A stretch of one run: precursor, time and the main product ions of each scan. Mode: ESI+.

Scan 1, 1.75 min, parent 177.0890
84.0237	83;
86.9714	86;
86.9868	88;
87.0038	70;
103.0366	138;
108.9948	88;
111.0075	65;
111.9906	70;
113.0416	106;
118.8984	50;
120.0639	999;
120.9355	70;
122.9685	88;
130.0486	149;
133.9965	45;
136.9194	86;
152.9403	54;
156.9495	61;
158.9949	86;
163.1100	115;
173.9836	86

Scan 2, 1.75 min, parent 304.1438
82.0463	159;
85.0151	126;
86.0423	111;
86.0769	999;
87.0790	148;
88.0190	165;
98.9931	109;
110.0538	383;
115.0350	103;
125.0557	109;
128.0166	192;
129.0878	159;
131.0468	124;
132.0853	472;
136.0573	138;
143.1038	317;
145.0450	795;
159.0977	496;
173.8608	105;
181.0473	194;
185.1462	113;
186.0165	113;
189.1126	342;
191.0331	107;
191.1490	107;
199.0927	105;
218.0743	126;
222.0526	113;
227.0415	105;
227.1023	157;
241.1110	122;
260.0848	111;
263.8991	117;
274.0929	109;
286.1331	177;
302.1728	109

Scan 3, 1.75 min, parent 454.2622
86.0797	81;
87.0806	100;
106.0310	87;
110.0537	131;
115.0718	95;
127.0705	133;
129.0868	518;
131.0975	91;
151.0698	86;
169.0442	109;
170.0907	83;
171.0629	80;
183.0996	81;
187.0952	228;
195.0688	133;
195.1015	91;
196.8518	84;
215.1272	999;
216.1335	481;
219.0674	87;
225.0682	87;
240.1218	98;
243.1008	86;
244.1257	97;
251.1347	87;
270.1566	94;
297.1724	95;
309.1826	97;
315.1381	125;
337.1828	103;
339.2005	87;
351.1158	92;
368.2025	103;
371.2405	95;
378.1039	95;
408.2592	120

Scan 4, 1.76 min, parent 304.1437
84.0602	442;
86.0042	73;
86.0770	999;
100.0217	109;
100.0628	70;
110.0530	115;
114.0767	119;
115.0375	70;
120.0646	303;
127.0227	123;
127.0799	96;
128.9580	77;
129.0862	107;
130.0487	142;
130.0723	92;
132.0637	139;
132.0871	448;
141.0862	127;
143.1021	239;
145.0450	260;
158.0726	169;
159.0990	180;
170.0267	70;
171.1016	113;
183.9953	89;
188.9963	80;
189.1066	93;
193.0779	79;
215.0691	206;
217.1255	109;
229.1151	73;
240.1381	73;
241.0882	79;
242.0988	77;
255.0148	70;
263.8960	93

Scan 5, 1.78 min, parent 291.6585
83.0398	198;
84.0254	999;
84.0612	426;
86.0379	155;
86.0768	456;
110.0356	114;
110.0536	339;
115.0702	142;
118.0674	103;
120.0647	153;
129.0866	948;
130.0883	137;
131.0684	105;
136.0549	200;
147.0959	180;
155.0674	289;
159.0631	193;
160.0831	115;
165.0574	141;
172.0649	128;
173.1133	287;
183.0980	123;
195.1018	112;
198.1355	105;
204.0727	121;
208.0995	115;
210.0470	106;
215.1294	281;
225.1146	186;
233.1132	108;
240.1198	247;
244.1476	106;
247.1171	137;
249.0771	151;
279.0604	108;
284.1220	206

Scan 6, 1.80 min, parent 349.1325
86.0770	588;
87.0349	162;
95.0409	207;
108.0267	139;
110.0549	999;
112.0730	144;
114.0481	146;
119.0627	150;
120.0642	265;
129.0845	251;
130.0334	317;
130.0485	328;
132.0850	348;
136.0572	173;
141.0857	153;
144.0530	348;
146.0442	267;
171.0585	146;
181.0780	135;
187.0953	155;
189.0721	597;
189.1043	135;
190.0528	184;
202.0687	202;
207.0684	139;
212.0823	213;
235.0686	182;
244.1246	141;
245.1158	171;
246.0887	240;
252.0973	355;
291.1099	258;
302.0798	182;
303.1099	211;
305.0910	193;
339.1407	128

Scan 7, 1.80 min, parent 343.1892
83.0418	116;
84.0591	89;
86.0805	98;
96.0280	85;
102.0360	96;
110.0549	756;
111.0587	121;
114.0517	73;
125.0530	95;
127.0703	999;
128.0513	73;
128.0686	91;
129.0841	190;
130.0699	109;
141.0891	77;
153.0501	77;
154.0734	98;
155.0696	421;
159.0612	73;
162.0818	117;
164.0383	77;
166.9997	75;
173.0829	116;
173.1127	80;
175.1049	96;
180.0850	91;
192.0536	87;
210.0945	85;
226.1066	116;
226.1420	73;
227.1061	95;
244.1106	78;
244.1586	121;
265.0700	93;
285.0983	141;
290.1549	102

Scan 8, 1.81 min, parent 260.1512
83.0423	106;
84.0260	247;
84.0610	336;
86.0768	999;
88.0210	101;
97.0072	95;
98.0412	182;
100.0005	101;
101.0546	180;
102.0361	103;
105.0531	97;
110.0536	961;
120.0656	163;
120.9707	93;
129.0857	249;
130.0894	106;
132.0859	872;
133.0898	95;
138.0473	101;
143.1040	948;
147.1006	122;
150.0405	160;
153.0857	95;
157.0874	106;
157.1185	97;
158.9120	114;
168.9094	125;
169.1216	135;
171.9773	103;
172.9170	103;
175.9895	99;
226.1490	114;
229.0306	131;
244.1505	120;
255.0970	101;
257.1539	106

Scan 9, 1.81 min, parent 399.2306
84.0237	213;
84.0597	184;
86.0384	323;
86.0763	743;
99.0747	131;
102.0391	146;
110.0522	287;
115.0693	339;
116.0539	502;
127.0710	213;
130.0315	177;
133.0810	160;
136.0581	210;
139.0730	222;
140.0376	134;
155.0666	523;
158.0777	576;
165.0932	136;
171.0637	210;
172.0919	146;
175.1044	239;
187.0960	182;
188.0950	141;
189.0816	155;
197.1173	999;
198.1139	179;
201.0394	139;
202.0836	151;
227.0658	131;
235.0848	158;
244.1158	275;
254.1547	189;
328.1077	151;
355.1451	160;
357.2037	163;
399.2270	901

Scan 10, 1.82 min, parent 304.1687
86.0778	101;
98.0409	218;
120.0643	135;
129.0873	71;
132.0858	85;
145.0450	90;
172.0960	57;
175.0743	103;
200.0933	97;
217.1227	515;
218.1263	70;
245.1169	999;
246.1221	158;
304.1667	210

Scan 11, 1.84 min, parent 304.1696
86.0769	175;
91.0339	78;
92.0389	60;
98.0423	242;
115.0705	75;
120.0640	272;
129.0881	66;
130.0508	44;
132.0865	81;
159.0982	52;
172.0988	92;
175.0737	110;
200.0956	188;
201.0990	43;
203.0716	51;
217.1225	573;
218.1248	88;
244.1394	45;
245.1178	999;
246.1219	157;
287.1393	40;
304.1690	267

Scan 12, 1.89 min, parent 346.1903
84.0274	481;
84.0610	314;
101.0529	230;
102.0364	230;
105.0503	147;
110.0479	170;
116.0556	134;
118.0720	199;
126.0391	204;
127.0703	126;
128.0723	144;
129.0488	181;
129.0863	180;
132.0853	200;
138.0733	216;
146.0464	136;
154.0488	181;
155.0671	129;
155.1001	109;
157.0820	723;
158.0847	139;
171.0604	262;
172.0644	120;
183.1002	559;
184.0830	107;
188.0591	210;
189.0723	218;
201.1115	999;
202.1136	122;
203.1109	126;
209.1192	114;
217.1444	106;
244.1641	169;
246.8250	151;
257.0815	109;
266.1047	129

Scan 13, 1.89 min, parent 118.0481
77.0193	72;
89.0188	216;
90.0274	120;
91.0354	999;
103.0352	118;
115.0365	61;
116.0351	63;
118.0490	279

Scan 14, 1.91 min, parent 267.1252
84.0266	139;
84.0604	125;
86.0766	67;
93.0269	85;
98.0420	218;
103.0348	58;
107.0318	74;
110.0561	88;
112.0686	42;
120.0645	999;
129.0812	53;
136.0456	55;
142.0489	69;
146.0435	104;
147.0966	41;
153.0495	43;
154.0550	49;
157.0935	42;
159.0771	70;
166.0726	254;
169.0826	67;
170.0537	53;
183.1323	96;
188.0571	174;
211.1293	134;
234.1320	53

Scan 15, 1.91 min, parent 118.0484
89.0178	289;
90.0287	144;
91.0351	999;
92.0380	134;
96.9778	47;
103.0352	57;
116.0391	42;
118.0486	472

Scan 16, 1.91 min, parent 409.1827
118.0485	41;
144.0648	43;
146.0450	333;
159.0776	76;
188.0580	999;
189.0602	110;
205.0859	159

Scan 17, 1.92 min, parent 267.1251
84.0602	82;
98.0399	44;
103.0370	120;
110.0536	101;
120.0641	999;
121.0681	64;
146.0459	58;
166.0748	138;
183.1440	44;
188.0587	87;
211.1340	68

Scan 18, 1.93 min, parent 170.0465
76.0056	43;
78.9753	98;
84.9392	56;
113.0162	57;
113.9468	41;
115.0372	999;
116.0425	98;
129.9350	43;
141.0437	61;
142.0503	347;
143.0538	51;
143.1065	47;
144.1011	42;
158.9400	49;
159.0740	49;
170.0477	377

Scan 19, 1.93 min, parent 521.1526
84.0245	269;
86.0776	202;
87.0349	152;
95.9242	90;
100.0026	102;
102.0359	192;
117.0387	150;
127.0709	87;
130.0340	221;
143.1009	87;
146.0125	999;
147.0144	99;
148.0463	145;
159.0809	157;
172.0697	75;
187.0972	123;
188.0579	295;
189.0780	78;
194.0987	80;
195.0298	78;
197.1178	212;
203.0928	100;
215.1281	280;
216.1143	129;
217.0518	668;
230.1171	122;
241.0733	402;
243.1240	103;
245.0484	498;
259.0836	488;
260.0780	110;
272.1635	78;
291.1113	93;
291.1713	84;
422.1736	87;
438.2153	83

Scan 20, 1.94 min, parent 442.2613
84.0586	46;
86.0767	185;
87.0245	43;
116.0584	53;
120.0624	76;
133.0428	77;
139.0369	51;
143.0692	42;
167.0295	43;
167.0790	54;
169.1202	77;
171.0636	61;
171.1288	45;
176.0990	40;
185.1535	95;
188.0582	56;
199.0972	47;
204.0686	70;
213.0753	285;
213.1421	40;
226.0538	41;
230.0383	41;
230.1034	999;
231.1039	174;
243.0359	45;
245.1079	56;
268.1008	45;
275.1319	43;
283.0975	48;
319.1571	41;
329.1755	70;
378.1672	42;
391.0592	51;
410.1666	45;
429.1935	42;
440.1243	56

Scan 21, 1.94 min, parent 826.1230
188.0591	350;
189.0652	52;
205.0859	154;
206.0929	50;
622.0280	999;
623.0327	164

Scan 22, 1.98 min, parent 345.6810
84.0262	145;
84.0621	309;
86.0777	788;
101.0521	231;
104.0348	140;
110.0535	332;
116.0535	312;
118.0703	302;
127.0697	492;
128.0738	187;
129.0497	229;
129.0857	525;
130.0710	152;
136.0598	118;
138.0775	127;
141.0537	181;
143.1031	151;
147.0957	155;
155.0678	489;
155.1035	191;
156.0679	172;
157.0838	999;
158.0794	125;
171.0641	172;
173.1147	550;
183.1003	709;
189.0676	130;
201.1111	984;
202.1154	141;
205.0905	161;
217.1387	173;
229.1026	159;
240.1215	151;
257.1433	119;
262.1276	208;
267.0779	134

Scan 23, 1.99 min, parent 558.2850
86.0403	216;
86.0788	195;
101.0900	159;
129.0870	227;
143.0673	125;
147.0623	477;
171.0630	999;
188.0564	146;
188.0912	238;
189.0741	106;
189.1093	102;
199.1310	102;
204.0890	102;
212.1328	112;
213.0800	138;
225.0803	115;
227.1500	195;
229.1085	136;
247.1000	204;
284.1532	420;
285.1532	123;
299.1304	161;
304.1180	199;
341.1548	106;
402.1389	102;
417.1880	233;
418.1691	117;
427.1006	112;
430.2248	535;
431.2283	168;
438.6612	106;
458.3107	108;
475.9413	102;
501.2429	123;
503.2606	110;
530.5980	178

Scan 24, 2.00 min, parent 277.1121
77.0211	94;
82.0479	97;
84.0610	385;
85.0639	128;
86.0770	182;
91.0355	137;
99.9720	86;
100.0032	259;
101.0901	106;
102.0374	149;
110.0523	137;
114.0375	83;
116.0550	151;
119.0307	128;
120.0643	999;
121.0702	94;
121.9744	131;
129.0469	83;
129.0846	158;
130.0904	131;
131.0337	124;
136.0599	448;
142.0067	83;
146.0110	353;
158.0131	252;
166.0706	299;
171.0612	200;
178.0747	106;
178.1267	124;
185.0936	133;
193.0123	95;
194.8925	88;
206.9087	90;
214.1004	92;
227.0342	103;
266.1766	122

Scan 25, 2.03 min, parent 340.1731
84.0258	141;
84.0612	167;
86.0406	332;
86.0771	192;
95.0417	144;
110.0533	600;
120.0663	697;
121.0629	203;
129.0861	125;
133.0684	148;
147.0596	308;
147.0968	171;
155.0725	279;
158.0758	184;
160.0611	158;
166.0724	291;
168.0608	205;
169.0876	173;
175.1032	222;
178.0918	129;
188.0574	260;
214.1159	148;
235.1029	146;
240.1384	135;
244.1206	317;
244.1530	260;
249.0816	135;
259.1485	137;
266.1195	999;
287.1244	180;
305.1270	148;
306.1124	203;
315.1704	160;
317.0411	186;
323.1398	707;
337.1922	129

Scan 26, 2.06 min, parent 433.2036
86.0759	59;
110.0078	43;
144.0654	74;
146.0445	398;
185.0443	42;
187.1333	52;
188.0578	999;
189.0611	142;
203.0889	53;
205.0845	137;
207.0929	59;
227.0710	43;
244.1227	44

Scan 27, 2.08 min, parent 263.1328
84.0247	158;
84.0601	145;
84.9393	60;
86.0763	999;
86.9556	53;
87.0728	63;
95.0429	45;
102.0323	48;
110.0533	176;
120.0654	243;
123.0753	63;
125.0580	54;
128.9952	56;
129.0806	51;
131.0537	54;
132.0851	59;
133.0171	179;
147.0987	200;
157.1192	66;
157.9954	45;
161.0899	60;
167.0709	172;
168.0710	59;
170.0195	72;
170.1054	57;
172.0920	45;
177.0000	50;
184.1048	47;
188.1346	69;
195.0660	219;
204.0839	65;
209.0955	48;
227.0883	49;
232.0703	51;
244.1621	131;
255.1334	56

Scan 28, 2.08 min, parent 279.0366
84.0605	162;
84.9404	128;
86.0391	102;
86.0774	134;
86.9706	68;
87.0366	180;
87.0615	64;
91.0340	305;
100.0018	408;
110.0549	85;
112.0032	180;
112.0700	62;
118.0184	61;
118.0720	92;
119.0541	62;
120.0641	999;
121.0671	78;
127.0700	64;
127.1099	122;
129.0854	334;
130.0150	363;
130.0454	72;
131.0331	97;
142.0569	94;
146.0078	97;
149.0531	76;
158.0139	560;
162.0580	67;
166.0734	169;
171.0576	84;
175.1047	112;
182.0506	96;
198.0529	61;
202.1176	62;
212.0270	64;
213.9076	144

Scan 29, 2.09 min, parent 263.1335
84.0239	74;
84.0612	193;
86.0767	999;
87.9750	42;
95.0400	69;
98.0429	41;
98.9558	43;
104.0348	61;
110.0548	110;
120.0641	130;
129.0847	121;
130.0311	71;
130.0846	67;
136.0569	91;
146.0454	61;
147.0982	72;
148.1043	51;
150.0418	83;
157.1184	132;
158.0341	52;
167.0659	133;
195.0660	56;
196.0666	42;
220.1100	67;
226.1441	58;
244.1567	146

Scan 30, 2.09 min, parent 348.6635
84.0242	157;
84.0617	269;
86.0778	472;
95.0443	131;
101.0528	490;
104.0356	193;
110.0537	999;
116.0529	743;
120.0623	159;
121.0693	184;
127.0702	147;
129.0505	311;
129.0859	576;
132.0540	134;
136.0558	207;
147.0612	235;
157.0824	794;
171.0620	295;
173.1151	759;
179.0442	150;
182.0975	124;
183.1004	467;
185.0408	177;
201.1109	274;
205.0876	709;
214.1206	134;
215.0969	163;
235.1013	138;
244.1179	460;
247.1173	173;
250.1003	150;
251.1412	127;
253.0828	269;
287.1044	152;
288.1872	129;
340.1201	437

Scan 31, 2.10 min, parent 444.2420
86.0770	230;
101.0526	40;
130.0337	233;
133.0473	70;
147.0615	699;
148.0656	67;
173.1152	242;
227.0929	142;
230.1011	307;
231.1086	46;
244.1200	999;
245.1216	111

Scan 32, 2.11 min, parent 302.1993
82.0320	94;
84.0236	139;
84.0613	135;
86.0401	357;
86.0772	999;
87.0796	96;
102.0421	109;
113.0538	387;
116.0528	163;
116.0705	89;
120.0703	118;
127.0670	148;
129.0861	185;
138.0752	91;
147.0604	207;
154.9990	102;
155.1447	109;
156.0930	124;
160.0294	100;
162.0883	100;
170.9330	89;
181.1152	89;
187.0434	102;
187.1368	174;
188.0062	139;
189.1190	148;
195.8655	104;
198.0471	111;
199.1700	257;
238.9373	89;
241.1178	98;
245.1214	137;
259.0981	98;
263.9030	94;
277.0584	94;
284.0244	89

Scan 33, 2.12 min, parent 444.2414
86.0775	258;
130.0342	178;
147.0613	534;
148.0648	52;
173.1147	300;
213.0746	63;
227.0931	117;
230.1020	165;
244.1196	999;
245.1237	109

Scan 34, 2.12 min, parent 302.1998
84.0248	175;
84.0604	203;
86.0410	106;
86.0769	999;
87.0813	255;
95.0397	113;
99.0390	135;
102.0348	103;
108.0243	103;
110.0521	155;
112.0700	147;
119.0340	84;
120.0624	167;
124.0998	84;
125.0217	95;
127.0723	118;
127.9850	78;
132.0857	110;
132.9800	83;
141.0485	79;
158.0786	88;
171.0648	128;
172.1011	74;
173.9948	76;
185.1101	74;
189.1061	93;
196.9671	86;
199.0941	78;
201.0787	79;
241.9426	79;
245.1138	181;
255.1308	122;
263.0831	137;
266.1406	123;
269.0913	98;
285.1692	83

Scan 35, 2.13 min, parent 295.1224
84.0249	371;
84.0610	396;
84.9410	300;
100.0054	137;
103.0369	203;
107.0351	147;
110.0516	170;
116.0206	122;
119.0621	99;
119.9933	93;
120.0640	999;
121.0684	172;
124.0655	143;
126.0428	93;
147.0138	91;
153.0208	91;
158.0527	110;
166.0716	504;
167.9624	93;
172.0384	93;
177.0916	99;
186.0768	120;
186.1087	106;
187.0874	97;
195.0388	104;
197.1031	130;
202.0724	114;
204.0998	106;
220.8805	95;
221.1212	95;
223.1476	120;
225.1299	106;
225.1487	112;
231.1052	205;
253.0507	100;
268.1312	170

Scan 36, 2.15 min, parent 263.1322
84.0252	376;
85.0311	95;
86.0772	999;
87.0804	115;
92.0310	55;
101.0895	51;
102.0374	58;
104.0346	46;
106.0257	53;
109.0233	47;
110.0521	103;
111.0365	43;
113.0405	45;
120.0646	125;
124.9899	54;
126.0779	66;
129.0854	112;
130.0699	89;
133.0149	52;
143.0693	46;
146.0416	91;
147.0535	85;
147.0977	64;
150.0445	109;
167.0663	58;
168.0711	51;
195.0647	151;
196.0893	48;
207.1026	50;
209.1171	56;
216.0943	45;
217.0810	47;
226.1457	84;
227.1413	68;
231.0195	56;
244.1052	56

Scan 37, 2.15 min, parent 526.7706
115.0716	155;
124.0212	87;
129.0869	84;
138.0506	82;
159.0629	140;
183.1351	92;
186.1060	81;
197.1138	84;
203.0248	86;
203.0917	999;
204.0944	106;
204.1236	86;
223.1501	200;
226.1037	92;
239.1444	113;
240.1273	124;
242.0733	116;
245.0661	103;
257.0109	86;
263.1326	91;
268.1139	86;
276.0986	79;
314.1363	124;
317.1350	180;
331.1670	161;
341.2052	98;
355.0857	128;
361.1903	104;
376.1865	135;
410.0258	86;
421.1925	81;
423.9548	87;
458.0743	104;
477.1493	103;
481.9353	121;
497.9481	133

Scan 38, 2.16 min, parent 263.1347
84.0245	308;
84.0616	217;
86.0773	999;
102.0413	41;
105.0308	43;
110.0530	100;
129.0916	61;
130.0331	52;
132.0668	53;
132.0870	87;
133.0160	88;
139.0341	75;
140.0747	59;
150.0488	86;
152.0708	43;
157.1184	83;
174.0387	43;
244.1606	77

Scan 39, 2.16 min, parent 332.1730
84.0242	177;
84.0630	223;
84.9414	161;
85.0109	132;
86.0774	889;
98.0409	158;
102.0391	999;
120.0628	156;
125.0537	239;
129.0834	140;
130.0683	306;
133.0181	134;
136.0257	153;
136.0592	457;
138.0684	191;
144.9633	161;
155.0668	395;
159.0771	293;
170.0445	124;
173.0777	328;
174.0668	137;
175.1089	228;
176.0331	118;
177.0668	156;
183.0658	164;
185.1521	164;
187.1334	134;
193.0875	150;
197.1202	341;
201.1724	140;
202.0192	164;
222.0704	129;
236.1591	126;
260.0995	129;
261.0431	153;
276.8836	150

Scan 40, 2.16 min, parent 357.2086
84.0244	552;
84.0598	465;
86.0762	470;
98.0522	119;
101.0497	125;
109.0300	127;
129.0846	214;
130.0894	127;
132.0863	153;
143.0678	422;
143.1040	203;
144.1080	183;
147.0583	132;
155.0668	999;
166.0801	168;
169.0850	302;
172.0908	183;
185.1344	175;
187.0958	137;
191.0689	135;
200.1004	142;
221.0840	135;
222.1530	147;
225.0836	145;
228.0981	178;
234.0882	125;
240.1557	145;
254.1543	165;
267.0527	145;
271.0010	155;
272.1185	191;
280.9000	137;
287.1211	142;
310.1313	142;
329.1518	140;
330.6521	122

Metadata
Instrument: maXis
Sample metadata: run type: medium control; method: polar C18 reverse phase, positive ESI, maXis Q-ToF; time: 72 h anaerobic incubation; extract: methanol; medium: reinforced clostridial medium with bile salts; strain: Gardnerella vaginalis JCP8017A
Project: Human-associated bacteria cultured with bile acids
